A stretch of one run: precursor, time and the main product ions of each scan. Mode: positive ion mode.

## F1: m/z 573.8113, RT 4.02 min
```text
x:118.087 I:93
x:126.055 I:59
x:167.115 I:64
x:171.149 I:999
x:172.154 I:140
x:195.113 I:85
x:199.109 I:143
x:199.144 I:756
x:200.148 I:104
x:217.132 I:90
x:227.103 I:230
x:229.118 I:72
x:229.155 I:72
x:230.115 I:210
x:245.128 I:88
x:302.152 I:66
x:326.173 I:79
x:342.183 I:115
x:344.180 I:392
x:345.182 I:88
x:425.210 I:117
x:425.712 I:44
x:426.220 I:207
x:426.719 I:62
x:455.267 I:96
x:474.745 I:842
x:475.247 I:527
x:475.748 I:181
```

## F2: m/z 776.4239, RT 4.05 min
```text
x:86.096 I:41
x:148.060 I:87
x:150.069 I:57
x:203.105 I:53
x:230.109 I:56
x:230.155 I:40
x:231.178 I:44
x:244.126 I:69
x:245.114 I:999
x:246.116 I:192
x:253.144 I:38
x:296.195 I:83
x:331.170 I:49
x:341.189 I:41
x:352.222 I:44
x:373.168 I:95
x:381.037 I:39
x:498.224 I:39
x:527.278 I:63
x:583.315 I:86
x:604.282 I:43
x:707.414 I:118
x:708.397 I:110
x:710.431 I:41
x:716.852 I:40
x:725.415 I:215
x:726.431 I:78
x:774.884 I:41
```

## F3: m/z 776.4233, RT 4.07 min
```text
x:86.098 I:32
x:216.139 I:26
x:229.155 I:41
x:230.112 I:76
x:245.115 I:999
x:246.116 I:140
x:247.118 I:28
x:327.206 I:26
x:331.159 I:117
x:344.177 I:30
x:355.157 I:39
x:373.164 I:75
x:395.258 I:81
x:428.215 I:34
x:456.274 I:28
x:499.269 I:28
x:527.281 I:52
x:561.332 I:29
x:583.323 I:192
x:584.325 I:51
x:626.355 I:75
x:627.363 I:63
x:681.392 I:30
x:707.414 I:70
x:708.413 I:46
x:725.419 I:353
x:726.412 I:80
x:727.427 I:70
```

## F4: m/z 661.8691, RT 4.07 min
```text
x:120.079 I:41
x:169.140 I:49
x:183.160 I:41
x:184.112 I:47
x:197.110 I:35
x:229.156 I:66
x:230.113 I:120
x:231.113 I:65
x:231.157 I:36
x:242.147 I:74
x:244.130 I:68
x:245.114 I:999
x:246.115 I:55
x:298.174 I:39
x:299.158 I:37
x:302.143 I:43
x:326.204 I:35
x:344.189 I:58
x:355.158 I:43
x:377.187 I:36
x:441.250 I:38
x:455.256 I:49
x:496.310 I:107
x:497.337 I:38
x:547.265 I:36
x:583.317 I:102
x:584.319 I:66
x:640.999 I:47
```

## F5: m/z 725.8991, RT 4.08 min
```text
x:149.064 I:40
x:173.054 I:46
x:177.092 I:52
x:213.095 I:42
x:213.124 I:80
x:215.141 I:65
x:229.154 I:69
x:230.113 I:101
x:244.128 I:74
x:245.113 I:999
x:246.117 I:157
x:261.147 I:71
x:286.177 I:44
x:326.211 I:52
x:373.181 I:43
x:395.265 I:51
x:494.226 I:52
x:507.281 I:50
x:508.281 I:66
x:525.299 I:45
x:583.329 I:104
x:606.380 I:42
x:622.011 I:46
x:624.370 I:147
x:625.381 I:98
x:626.360 I:42
x:690.353 I:44
x:723.276 I:49
```

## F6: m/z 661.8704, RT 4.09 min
```text
x:101.072 I:21
x:227.102 I:20
x:229.155 I:46
x:230.114 I:65
x:242.150 I:44
x:244.129 I:25
x:245.113 I:999
x:246.115 I:147
x:247.123 I:39
x:298.172 I:33
x:342.176 I:30
x:355.162 I:37
x:356.144 I:34
x:373.174 I:27
x:379.230 I:26
x:397.245 I:69
x:398.247 I:23
x:455.263 I:23
x:468.318 I:27
x:478.303 I:22
x:496.310 I:119
x:497.319 I:49
x:583.322 I:126
x:584.332 I:53
```

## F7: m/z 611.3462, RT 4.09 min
```text
x:86.097 I:49
x:101.069 I:37
x:116.066 I:51
x:146.030 I:34
x:169.134 I:44
x:183.148 I:57
x:197.130 I:103
x:201.125 I:109
x:209.094 I:53
x:216.140 I:39
x:229.124 I:33
x:229.153 I:132
x:230.109 I:97
x:233.156 I:33
x:242.148 I:38
x:245.114 I:999
x:246.118 I:144
x:296.198 I:65
x:297.188 I:46
x:332.138 I:44
x:342.175 I:64
x:344.179 I:34
x:356.142 I:52
x:395.263 I:34
x:455.259 I:85
x:555.342 I:32
x:583.321 I:131
x:584.329 I:78
```

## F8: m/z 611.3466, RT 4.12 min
```text
x:116.069 I:44
x:136.076 I:33
x:169.134 I:33
x:197.127 I:44
x:198.131 I:34
x:199.107 I:29
x:201.124 I:102
x:227.108 I:44
x:229.154 I:81
x:230.117 I:26
x:245.113 I:999
x:246.118 I:153
x:247.117 I:27
x:287.151 I:34
x:296.196 I:79
x:297.200 I:42
x:326.175 I:31
x:342.174 I:66
x:344.192 I:29
x:373.172 I:28
x:395.265 I:55
x:425.222 I:27
x:427.274 I:28
x:455.261 I:45
x:472.292 I:35
x:555.328 I:29
x:583.322 I:149
x:584.342 I:44
```

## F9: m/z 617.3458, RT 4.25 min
```text
x:129.095 I:176
x:132.103 I:188
x:160.065 I:242
x:211.153 I:188
x:213.087 I:251
x:227.098 I:291
x:229.156 I:548
x:234.103 I:176
x:235.118 I:248
x:245.116 I:999
x:246.115 I:200
x:247.113 I:197
x:247.141 I:209
x:268.098 I:188
x:357.127 I:263
x:367.130 I:197
x:409.279 I:294
x:410.274 I:227
x:456.258 I:194
x:463.150 I:191
x:573.261 I:188
x:583.326 I:272
x:584.330 I:315
```

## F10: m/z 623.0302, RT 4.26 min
```text
x:289.941 I:53
x:291.939 I:42
x:331.956 I:92
x:333.950 I:35
x:351.960 I:61
x:353.954 I:39
x:393.969 I:172
x:413.976 I:122
x:415.972 I:99
x:455.987 I:182
x:457.985 I:47
x:475.992 I:169
x:477.989 I:353
x:478.991 I:37
x:540.006 I:896
x:541.006 I:106
x:558.018 I:309
x:623.031 I:999
```

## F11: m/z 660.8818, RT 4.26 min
```text
x:84.042 I:52
x:86.097 I:104
x:112.047 I:63
x:169.137 I:99
x:195.120 I:64
x:197.130 I:139
x:199.105 I:66
x:217.134 I:65
x:226.169 I:55
x:227.103 I:255
x:229.116 I:85
x:229.153 I:80
x:230.111 I:75
x:242.146 I:74
x:245.113 I:114
x:247.138 I:160
x:261.096 I:56
x:268.196 I:52
x:296.195 I:341
x:326.167 I:152
x:344.181 I:999
x:345.186 I:231
x:395.271 I:172
x:425.265 I:52
x:473.293 I:54
x:583.324 I:194
x:584.337 I:105
x:602.027 I:63
```

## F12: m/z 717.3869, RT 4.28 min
```text
x:169.130 I:38
x:199.147 I:30
x:229.156 I:39
x:242.154 I:40
x:245.113 I:999
x:246.118 I:202
x:268.197 I:39
x:310.140 I:59
x:342.171 I:38
x:344.183 I:34
x:373.168 I:59
x:381.212 I:102
x:382.201 I:48
x:409.209 I:223
x:410.215 I:90
x:427.269 I:27
x:455.277 I:80
x:472.289 I:43
x:480.280 I:91
x:481.286 I:31
x:508.277 I:446
x:509.283 I:163
x:510.277 I:45
x:583.321 I:303
x:584.329 I:54
x:585.333 I:27
x:607.348 I:232
x:608.343 I:47
```

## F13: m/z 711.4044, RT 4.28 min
```text
x:86.096 I:49
x:197.135 I:59
x:199.106 I:158
x:199.148 I:102
x:209.082 I:47
x:227.106 I:330
x:229.157 I:67
x:244.133 I:73
x:245.121 I:85
x:265.113 I:43
x:298.176 I:43
x:314.132 I:43
x:326.218 I:64
x:331.164 I:57
x:344.182 I:999
x:345.180 I:215
x:355.182 I:43
x:369.249 I:57
x:382.155 I:49
x:397.243 I:99
x:467.271 I:44
x:478.303 I:69
x:496.314 I:181
x:563.227 I:62
x:583.316 I:81
x:584.321 I:129
x:627.332 I:53
x:658.199 I:57
```

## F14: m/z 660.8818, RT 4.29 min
```text
x:120.077 I:57
x:131.122 I:66
x:169.139 I:60
x:180.014 I:57
x:197.128 I:127
x:199.108 I:161
x:214.121 I:61
x:227.100 I:151
x:228.105 I:110
x:229.159 I:114
x:230.115 I:69
x:245.113 I:223
x:252.134 I:64
x:296.195 I:260
x:297.206 I:76
x:314.185 I:60
x:326.170 I:91
x:337.222 I:74
x:342.185 I:105
x:344.181 I:999
x:345.179 I:218
x:395.257 I:122
x:455.250 I:63
x:472.233 I:84
x:489.296 I:71
x:492.317 I:61
x:550.715 I:68
x:583.317 I:185
```

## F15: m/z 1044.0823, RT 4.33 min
```text
x:130.063 I:28
x:205.108 I:20
x:230.161 I:34
x:244.126 I:43
x:245.113 I:999
x:246.116 I:167
x:247.154 I:26
x:342.191 I:35
x:373.169 I:107
x:374.177 I:27
x:486.255 I:22
x:501.186 I:23
x:583.318 I:61
x:584.331 I:26
x:682.397 I:21
x:730.390 I:29
x:827.433 I:377
x:828.430 I:206
x:829.419 I:25
x:865.466 I:23
x:926.500 I:32
x:927.525 I:36
x:985.595 I:29
x:1037.137 I:39
x:1042.031 I:20
x:1044.072 I:27
```

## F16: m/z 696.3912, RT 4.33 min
```text
x:148.062 I:39
x:169.136 I:49
x:200.140 I:353
x:201.138 I:49
x:211.153 I:49
x:215.139 I:50
x:227.106 I:45
x:228.135 I:176
x:230.112 I:46
x:244.126 I:58
x:245.114 I:999
x:246.116 I:160
x:247.121 I:65
x:308.207 I:52
x:314.179 I:58
x:342.181 I:125
x:343.184 I:47
x:355.167 I:55
x:356.147 I:54
x:391.228 I:46
x:455.263 I:61
x:456.265 I:59
x:472.285 I:47
x:486.272 I:45
x:555.328 I:48
x:583.322 I:292
x:584.322 I:171
x:638.357 I:135
```

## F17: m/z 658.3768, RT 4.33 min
```text
x:110.072 I:64
x:120.086 I:64
x:133.093 I:53
x:148.061 I:72
x:215.136 I:56
x:217.134 I:95
x:229.090 I:61
x:245.113 I:999
x:264.140 I:54
x:295.200 I:66
x:327.207 I:50
x:342.178 I:93
x:344.181 I:234
x:345.196 I:78
x:355.156 I:89
x:426.274 I:54
x:455.259 I:81
x:456.270 I:53
x:469.736 I:50
x:472.288 I:155
x:522.333 I:64
x:583.328 I:267
x:584.321 I:54
x:600.335 I:53
x:650.378 I:51
```

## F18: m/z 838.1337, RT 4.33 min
```text
x:215.144 I:50
x:228.142 I:48
x:229.149 I:86
x:243.135 I:54
x:244.127 I:83
x:245.114 I:999
x:246.113 I:82
x:296.195 I:80
x:338.133 I:64
x:342.182 I:56
x:344.180 I:53
x:365.241 I:48
x:453.240 I:56
x:453.268 I:60
x:486.251 I:70
x:553.352 I:51
x:583.329 I:333
x:611.345 I:48
x:638.348 I:102
x:643.988 I:76
x:653.377 I:198
x:654.359 I:58
x:682.392 I:49
x:773.181 I:62
x:827.410 I:53
x:828.419 I:59
x:835.476 I:63
x:835.747 I:54
```

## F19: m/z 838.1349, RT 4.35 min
```text
x:120.081 I:27
x:229.156 I:39
x:230.115 I:66
x:245.112 I:999
x:246.121 I:80
x:247.122 I:33
x:298.171 I:27
x:342.178 I:38
x:356.139 I:24
x:373.174 I:73
x:374.167 I:26
x:455.266 I:59
x:472.296 I:41
x:486.281 I:35
x:537.297 I:27
x:555.328 I:26
x:583.316 I:216
x:584.331 I:96
x:614.952 I:27
x:635.346 I:57
x:636.329 I:36
x:638.356 I:62
x:644.010 I:47
x:653.365 I:134
x:654.359 I:94
x:655.364 I:50
x:827.433 I:57
x:828.423 I:46
```

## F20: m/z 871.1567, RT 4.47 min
```text
x:199.108 I:48
x:226.115 I:77
x:227.071 I:48
x:227.101 I:82
x:245.113 I:129
x:331.081 I:43
x:342.186 I:86
x:344.183 I:999
x:345.185 I:215
x:383.105 I:37
x:449.732 I:36
x:453.250 I:46
x:454.244 I:49
x:455.265 I:52
x:472.241 I:46
x:473.247 I:64
x:583.322 I:202
x:584.335 I:137
x:635.368 I:49
x:638.344 I:41
x:653.367 I:210
x:654.357 I:145
x:655.368 I:41
x:751.433 I:35
x:842.369 I:36
x:851.322 I:45
```

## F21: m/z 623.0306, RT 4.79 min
```text
x:125.992 I:36
x:269.935 I:36
x:289.943 I:54
x:290.928 I:39
x:309.947 I:41
x:331.955 I:93
x:333.952 I:48
x:349.968 I:36
x:351.958 I:75
x:353.956 I:50
x:373.969 I:45
x:393.972 I:193
x:395.965 I:44
x:413.976 I:153
x:415.973 I:138
x:455.989 I:169
x:457.983 I:83
x:475.995 I:205
x:477.991 I:473
x:478.980 I:45
x:540.006 I:999
x:541.009 I:119
x:558.021 I:354
x:623.032 I:914
```

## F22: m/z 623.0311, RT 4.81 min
```text
x:289.945 I:48
x:291.941 I:39
x:331.953 I:87
x:333.948 I:50
x:351.960 I:97
x:353.959 I:38
x:393.971 I:161
x:413.977 I:128
x:415.972 I:161
x:416.962 I:36
x:455.986 I:193
x:457.978 I:40
x:475.997 I:225
x:477.989 I:393
x:478.990 I:50
x:540.007 I:999
x:541.010 I:119
x:558.017 I:333
x:559.016 I:40
x:623.032 I:909
```

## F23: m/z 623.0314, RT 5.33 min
```text
x:269.934 I:38
x:289.939 I:45
x:311.947 I:43
x:331.954 I:82
x:351.963 I:68
x:352.943 I:36
x:373.963 I:40
x:393.973 I:202
x:395.966 I:40
x:413.975 I:109
x:415.974 I:141
x:416.960 I:38
x:455.989 I:173
x:457.983 I:58
x:475.994 I:204
x:477.988 I:372
x:478.985 I:39
x:540.007 I:999
x:541.010 I:129
x:558.016 I:321
x:623.033 I:890
```

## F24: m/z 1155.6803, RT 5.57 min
```text
x:155.070 I:85
x:177.078 I:26
x:520.343 I:29
x:556.373 I:45
x:578.348 I:87
x:594.326 I:41
x:595.319 I:29
x:596.321 I:45
x:598.319 I:31
x:600.262 I:39
x:600.327 I:999
x:601.327 I:433
x:602.327 I:58
x:879.957 I:27
x:880.544 I:24
x:880.992 I:35
x:1150.722 I:27
x:1155.683 I:307
```

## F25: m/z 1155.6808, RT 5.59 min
```text
x:155.074 I:44
x:520.350 I:37
x:564.301 I:37
x:578.346 I:30
x:594.314 I:50
x:595.312 I:31
x:596.332 I:41
x:598.330 I:27
x:600.326 I:999
x:601.326 I:502
x:602.328 I:92
x:602.383 I:30
x:880.490 I:35
x:1152.632 I:25
x:1155.684 I:310
```

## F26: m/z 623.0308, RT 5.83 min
```text
x:269.936 I:37
x:274.933 I:40
x:287.950 I:31
x:289.943 I:54
x:290.927 I:32
x:291.941 I:31
x:329.956 I:39
x:331.955 I:121
x:333.949 I:41
x:351.959 I:92
x:353.958 I:45
x:373.964 I:38
x:393.970 I:231
x:395.969 I:37
x:413.978 I:152
x:415.972 I:127
x:416.973 I:41
x:455.988 I:168
x:457.981 I:76
x:475.994 I:230
x:477.989 I:505
x:478.986 I:85
x:540.006 I:999
x:541.010 I:164
x:558.016 I:368
x:559.016 I:56
x:623.031 I:844
```

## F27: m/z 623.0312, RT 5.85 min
```text
x:204.973 I:48
x:269.934 I:34
x:274.932 I:40
x:287.949 I:38
x:289.945 I:68
x:290.927 I:34
x:291.937 I:39
x:329.959 I:45
x:331.954 I:119
x:333.950 I:40
x:351.959 I:90
x:353.952 I:32
x:373.964 I:34
x:393.969 I:220
x:395.967 I:43
x:411.983 I:33
x:413.978 I:139
x:415.973 I:126
x:455.988 I:171
x:457.982 I:88
x:475.992 I:190
x:477.990 I:325
x:540.006 I:999
x:541.009 I:95
x:558.016 I:309
x:559.016 I:39
x:623.032 I:819
```

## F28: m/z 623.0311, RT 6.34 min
```text
x:125.992 I:40
x:289.941 I:43
x:290.928 I:37
x:331.954 I:73
x:333.946 I:34
x:351.959 I:68
x:352.945 I:45
x:353.956 I:68
x:373.967 I:39
x:393.970 I:197
x:413.975 I:128
x:415.971 I:134
x:455.988 I:161
x:457.984 I:46
x:475.992 I:174
x:477.989 I:349
x:478.982 I:47
x:540.005 I:880
x:541.010 I:107
x:558.014 I:242
x:623.031 I:999
```

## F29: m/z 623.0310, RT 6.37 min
```text
x:248.977 I:35
x:269.938 I:36
x:287.946 I:51
x:289.945 I:70
x:290.929 I:37
x:291.940 I:41
x:329.961 I:35
x:331.955 I:108
x:351.960 I:54
x:352.948 I:41
x:353.955 I:33
x:393.971 I:167
x:395.964 I:51
x:413.975 I:115
x:415.975 I:92
x:455.987 I:188
x:457.984 I:50
x:475.993 I:221
x:477.989 I:325
x:478.991 I:50
x:540.007 I:989
x:541.011 I:99
x:558.016 I:298
x:559.017 I:43
x:623.032 I:999
```

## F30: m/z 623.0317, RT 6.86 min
```text
x:125.992 I:64
x:269.939 I:35
x:287.948 I:40
x:289.940 I:40
x:291.940 I:47
x:311.947 I:44
x:331.954 I:123
x:349.965 I:43
x:351.959 I:113
x:353.957 I:53
x:354.934 I:40
x:391.978 I:42
x:393.971 I:219
x:411.982 I:42
x:413.974 I:106
x:415.971 I:140
x:455.989 I:151
x:457.989 I:44
x:475.995 I:227
x:477.989 I:318
x:478.979 I:37
x:540.005 I:999
x:541.005 I:97
x:558.017 I:305
x:559.017 I:40
x:623.033 I:906
```

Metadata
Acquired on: maXis
Time: 3 h
Treatment: Phenalanocholic acid
Setting: bioreactor
Project: Bile Acid Bioreactor Samples
Tags: Bile Acids
MassIVE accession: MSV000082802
